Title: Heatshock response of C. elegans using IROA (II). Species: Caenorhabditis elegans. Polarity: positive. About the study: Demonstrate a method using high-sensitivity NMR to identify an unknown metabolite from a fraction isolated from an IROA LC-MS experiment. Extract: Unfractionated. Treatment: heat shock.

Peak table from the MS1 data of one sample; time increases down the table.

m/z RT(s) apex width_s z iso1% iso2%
157.0835 277 9.2e6 25 - - -
183.1018 277 5.9e6 3 1 9 -
241.1047 277 4.6e6 2 1 10 -
98.9843 277 3.7e6 4 - - -
248.0432 277 3.6e6 4 - - -
149.0810 277 2.5e6 3 - - -
117.0547 277 2.2e6 2 - - -
244.0298 277 2.0e6 4 1 29 -
122.0715 277 1.9e6 3 - - -
154.0977 277 1.8e6 2 - - -
243.0265 277 6.0e6 5 - - -
249.0466 277 5.5e6 4 - - -
89.0597 277 3.4e6 21 - - -
117.0911 277 2.9e6 21 - - -
152.1282 277 2.1e6 24 - - -
247.0399 277 1.7e6 4 - - -
73.0649 278 2.0e6 6 - - -
145.0785 278 1.8e7 4 - - -
144.0752 278 6.6e6 4 - - -
139.0584 279 5.8e6 4 1 19 -
596.2047 279 4.0e6 2 - - -
118.0652 279 2.6e6 3 - - -
132.0809 279 2.4e6 3 - - -
141.1110 279 2.0e6 3 - - -
606.2382 279 1.7e6 3 - - -
227.1680 279 1.7e6 3 - - -
213.1241 279 1.9e7 3 - - -
208.1073 279 1.8e7 3 - - -
138.0550 279 1.6e7 4 - - -
380.0741 279 9.9e6 3 - - -
196.0977 279 9.6e6 3 - - -
191.0808 279 8.8e6 3 - - -
392.1144 279 6.3e6 3 - - -
393.1177 279 6.0e6 3 - - -
212.1208 279 6.0e6 3 - - -
381.0775 279 6.0e6 4 1 32 10
159.0917 279 5.4e6 3 - - -
121.0478 279 5.2e6 4 - - -
126.0646 279 5.2e6 4 - - -
209.1106 279 5.1e6 3 - - -
